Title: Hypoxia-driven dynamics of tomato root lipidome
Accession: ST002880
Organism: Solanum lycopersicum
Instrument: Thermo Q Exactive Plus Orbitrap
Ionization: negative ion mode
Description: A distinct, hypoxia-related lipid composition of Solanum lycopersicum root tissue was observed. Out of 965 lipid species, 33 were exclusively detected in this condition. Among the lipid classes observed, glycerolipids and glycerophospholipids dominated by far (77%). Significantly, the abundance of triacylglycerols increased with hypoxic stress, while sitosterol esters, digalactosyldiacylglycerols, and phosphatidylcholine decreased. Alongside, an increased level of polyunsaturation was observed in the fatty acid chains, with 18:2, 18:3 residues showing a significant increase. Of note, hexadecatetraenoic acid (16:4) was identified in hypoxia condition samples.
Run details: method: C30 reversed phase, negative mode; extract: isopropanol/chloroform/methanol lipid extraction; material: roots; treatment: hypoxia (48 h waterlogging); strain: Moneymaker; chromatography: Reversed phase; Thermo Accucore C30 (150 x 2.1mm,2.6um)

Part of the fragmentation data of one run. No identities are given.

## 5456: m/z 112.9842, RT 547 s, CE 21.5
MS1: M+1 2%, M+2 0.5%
#Product m/z;Relative
68.9942;100
112.9843;11

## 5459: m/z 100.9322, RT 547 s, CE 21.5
#Product m/z;Relative
100.9322;100
100.9246;33
99.9244;30
100.9027;1
100.9654;1
101.0228;1

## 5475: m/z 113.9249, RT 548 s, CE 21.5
#Product m/z;Relative
113.9249;100
68.9942;47
69.9976;45
97.9298;10

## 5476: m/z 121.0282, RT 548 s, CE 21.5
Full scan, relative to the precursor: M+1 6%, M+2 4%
#Product m/z;Relative
121.0282;100
70.4949;9
94.0280;2
70.4908;2
50.5772;2
62.5206;2
93.5276;1
103.6591;1

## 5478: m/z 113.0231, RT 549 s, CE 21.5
#Product m/z;Relative
68.9942;100

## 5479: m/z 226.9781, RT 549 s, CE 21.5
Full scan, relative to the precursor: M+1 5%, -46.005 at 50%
#Product m/z;Relative
69.0070;100
112.9842;84
69.0112;21
183.1379;6
70.8833;4
98.0355;4
115.9176;4

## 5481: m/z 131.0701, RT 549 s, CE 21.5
#Product m/z;Relative
113.9247;100
99.9243;45
131.0699;38
87.0436;38
85.0643;15
98.9372;8

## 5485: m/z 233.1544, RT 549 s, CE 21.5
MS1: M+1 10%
#Product m/z;Relative
233.1542;100
68.9845;21
68.9804;4
188.9405;1
83.0487;1
159.0657;1
67.8982;1
195.9069;1
100.9241;1
51.9267;1

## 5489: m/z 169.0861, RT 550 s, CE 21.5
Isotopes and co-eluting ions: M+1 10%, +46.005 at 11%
#Product m/z;Relative
125.0959;100
169.0862;37
71.0486;8
97.0646;7
125.0595;7
141.0905;6
68.8990;3
123.0797;3
80.0885;3
97.1219;3

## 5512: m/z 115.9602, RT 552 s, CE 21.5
#Product m/z;Relative
99.9243;100

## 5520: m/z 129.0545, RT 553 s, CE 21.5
#Product m/z;Relative
99.9242;100
85.0281;92
129.0552;55
84.9837;28

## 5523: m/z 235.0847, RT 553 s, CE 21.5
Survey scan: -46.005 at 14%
#Product m/z;Relative
145.0161;100
146.9585;62
90.9320;33
102.9321;28
128.9838;24
176.0241;23
89.9244;20
137.8475;19
178.0400;17
130.9022;16

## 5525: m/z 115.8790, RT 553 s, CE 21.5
#Product m/z;Relative
99.9243;100

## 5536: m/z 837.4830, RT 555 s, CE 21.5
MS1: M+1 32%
#Product m/z;Relative
837.4827;100
93.0566;5
219.1878;2
219.1703;2
831.8638;1
350.3260;1
422.2151;1
562.1221;1
159.8502;1
145.1587;1

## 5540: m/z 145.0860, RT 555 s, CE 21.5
#Product m/z;Relative
115.9194;100
100.9322;68
116.9194;12
99.9246;8
101.9328;6
71.0925;5
116.9273;4
83.0486;4
101.0593;3

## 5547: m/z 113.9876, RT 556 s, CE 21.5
#Product m/z;Relative
68.9942;100
69.9976;83
97.9298;28
113.9877;17
70.8968;13

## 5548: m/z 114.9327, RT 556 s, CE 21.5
#Product m/z;Relative
114.9327;100
99.9243;70
68.9942;18
97.9300;9

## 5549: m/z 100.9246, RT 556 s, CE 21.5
#Product m/z;Relative
100.9246;100
83.9292;2

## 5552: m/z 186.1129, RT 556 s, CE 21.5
#Product m/z;Relative
186.1127;100
125.0959;53
158.8922;22
70.9340;15
142.8971;14
139.8883;6
127.8882;5
141.9038;4
70.9378;4
182.2241;3

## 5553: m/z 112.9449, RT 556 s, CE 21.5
#Product m/z;Relative
68.9942;100

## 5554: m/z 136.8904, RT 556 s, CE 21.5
#Product m/z;Relative
136.8906;100
93.0332;21

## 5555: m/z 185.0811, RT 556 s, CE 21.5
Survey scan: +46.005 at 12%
#Product m/z;Relative
156.8938;100
141.0910;73
140.8988;67
185.0808;55
125.0962;16
139.8888;12
141.0547;9
117.9279;8
123.0802;8
141.9036;8

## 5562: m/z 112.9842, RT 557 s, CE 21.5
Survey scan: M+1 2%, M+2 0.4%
#Product m/z;Relative
68.9943;100
112.9842;10

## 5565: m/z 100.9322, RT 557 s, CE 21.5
#Product m/z;Relative
100.9322;100
83.9294;1
98.9888;1

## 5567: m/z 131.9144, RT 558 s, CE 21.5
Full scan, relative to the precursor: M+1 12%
#Product m/z;Relative
115.9193;100
99.9243;7
100.9322;7
70.9893;5

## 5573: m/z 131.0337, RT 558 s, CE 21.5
#Product m/z;Relative
113.9249;100
99.9243;37
87.0438;32
85.0643;22
131.0337;13
112.9533;6

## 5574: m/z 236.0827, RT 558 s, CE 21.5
#Product m/z;Relative
178.0405;100
176.0244;85
103.9188;47
236.0834;31
174.0087;30
145.9298;27
91.9299;16
190.9252;16
112.9842;14
119.1486;12

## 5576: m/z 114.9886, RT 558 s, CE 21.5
#Product m/z;Relative
99.9243;100
68.9943;23
97.9300;12
69.9977;2

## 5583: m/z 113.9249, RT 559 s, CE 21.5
#Product m/z;Relative
113.9249;100
68.9943;56
69.9976;52
97.9297;11
71.0901;7
59.0486;2
71.0871;1

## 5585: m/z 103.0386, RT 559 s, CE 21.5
#Product m/z;Relative
57.0331;100
100.9245;61
103.0385;42
59.0485;21
99.9243;20

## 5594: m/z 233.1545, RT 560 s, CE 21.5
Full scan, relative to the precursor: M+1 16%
#Product m/z;Relative
233.1543;100
83.0488;2
121.1278;1
188.9414;1
52.0419;1
100.9538;1

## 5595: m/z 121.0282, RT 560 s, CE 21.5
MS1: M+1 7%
#Product m/z;Relative
121.0282;100
94.0282;3
110.1156;1
51.9184;1

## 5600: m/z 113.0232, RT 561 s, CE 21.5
#Product m/z;Relative
68.9942;100

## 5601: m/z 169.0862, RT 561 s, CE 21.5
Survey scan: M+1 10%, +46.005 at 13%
#Product m/z;Relative
125.0959;100
169.0859;42
71.0486;11
97.0645;8
125.0590;8
83.0484;4
123.0807;4

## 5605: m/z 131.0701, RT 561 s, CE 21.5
#Product m/z;Relative
113.9250;100
99.9242;77
87.0436;64
131.0700;35
85.0644;27
107.8926;9
67.0714;8
76.8788;8

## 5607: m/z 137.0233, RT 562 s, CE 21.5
#Product m/z;Relative
93.0331;100
137.0236;92
71.0044;65
71.0086;33

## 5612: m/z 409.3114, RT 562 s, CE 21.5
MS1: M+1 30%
#Product m/z;Relative
409.3113;100
69.5998;3
345.1921;1

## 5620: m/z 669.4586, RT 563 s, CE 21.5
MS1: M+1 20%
#Product m/z;Relative
669.4596;100
403.1964;10
499.3662;10
125.0958;8
513.3795;7
527.3904;6
431.2691;6
555.7425;4
255.2321;4
272.9651;4

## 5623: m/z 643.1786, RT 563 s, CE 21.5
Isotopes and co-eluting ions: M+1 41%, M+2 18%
#Product m/z;Relative
69.0050;100
158.9743;67
115.9194;35
100.9323;16
220.2538;4
426.8055;4
376.2038;4
555.2098;4
289.2275;4
275.2635;3

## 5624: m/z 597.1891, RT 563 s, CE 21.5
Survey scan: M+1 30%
#Product m/z;Relative
158.9745;100
115.9195;61
112.9842;14
100.9322;8
488.3004;7
399.7718;7
426.0108;7
503.5068;7
318.7229;6

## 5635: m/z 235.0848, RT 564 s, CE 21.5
#Product m/z;Relative
145.0155;100
146.9590;59
90.9322;57
173.0106;39
103.9189;25
79.9605;19

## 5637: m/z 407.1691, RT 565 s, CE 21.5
#Product m/z;Relative
112.9843;100
68.9942;10
112.0219;8
109.0511;7
369.3767;7
76.8765;7
55.0410;7
214.9153;7

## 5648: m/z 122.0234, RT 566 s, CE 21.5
#Product m/z;Relative
122.0232;100
94.0285;30
78.0381;6

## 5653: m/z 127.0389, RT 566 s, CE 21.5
#Product m/z;Relative
83.0488;100
109.0865;34
115.8951;31
53.9648;27

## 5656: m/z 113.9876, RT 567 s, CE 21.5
#Product m/z;Relative
68.9943;100
69.9976;90
97.9299;24
113.9875;19
70.8984;7
70.8944;5
59.0487;3

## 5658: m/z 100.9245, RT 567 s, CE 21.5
#Product m/z;Relative
100.9322;100
100.9246;36
99.9244;35
100.9030;1
100.8975;1
101.0232;1

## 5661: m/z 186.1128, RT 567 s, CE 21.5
#Product m/z;Relative
186.1127;100
125.0959;63
158.8919;26
142.8970;14
70.9331;13
70.9373;7
127.8883;5
139.8889;4
142.0940;4
142.1226;4

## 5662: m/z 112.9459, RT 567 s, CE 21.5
#Product m/z;Relative
68.9942;100

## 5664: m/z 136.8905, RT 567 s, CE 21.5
#Product m/z;Relative
136.8906;100
93.0329;20

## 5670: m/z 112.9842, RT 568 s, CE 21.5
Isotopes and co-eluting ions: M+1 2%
#Product m/z;Relative
68.9943;100
112.9842;11

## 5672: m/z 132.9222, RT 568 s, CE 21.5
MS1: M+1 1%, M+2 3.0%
#Product m/z;Relative
115.9194;100
132.9222;16
100.9323;8
116.9196;4

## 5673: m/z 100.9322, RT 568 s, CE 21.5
#Product m/z;Relative
100.9322;100
100.9246;37
99.9244;34
101.0229;1
100.8984;1

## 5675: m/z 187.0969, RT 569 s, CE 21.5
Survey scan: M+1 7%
#Product m/z;Relative
187.0969;100
125.0958;44
159.8930;20
158.8920;16
143.8980;11
142.8976;10
99.9246;4
113.9252;3
169.0866;2
126.0998;2

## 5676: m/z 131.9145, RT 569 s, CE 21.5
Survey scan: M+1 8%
#Product m/z;Relative
115.9194;100
69.0073;28
99.9243;8
100.9323;5

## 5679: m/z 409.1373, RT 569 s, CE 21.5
#Product m/z;Relative
345.1925;100

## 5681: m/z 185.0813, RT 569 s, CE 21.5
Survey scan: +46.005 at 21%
#Product m/z;Relative
156.8939;100
141.0909;90
140.8987;89
185.0811;72
71.0220;45
125.0957;22
123.0802;14
138.8898;12
71.0185;11
127.8877;10

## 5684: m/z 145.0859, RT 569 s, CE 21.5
#Product m/z;Relative
115.9194;100
100.9322;61
116.9195;10
99.9242;9
101.9324;7
83.0487;4
116.9273;3
101.0592;3
145.0860;2

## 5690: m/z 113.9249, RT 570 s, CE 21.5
#Product m/z;Relative
113.9249;100
68.9943;56
69.9976;49
97.9298;13

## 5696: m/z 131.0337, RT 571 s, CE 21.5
#Product m/z;Relative
113.9249;100
99.9245;41
87.0436;35
131.0340;18
85.0644;13

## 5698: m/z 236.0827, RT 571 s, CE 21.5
#Product m/z;Relative
70.0207;100
178.0402;87
176.0243;85
103.9187;32
236.0830;24
174.0081;23
91.9299;21
190.9278;15
145.9303;13
112.9840;13
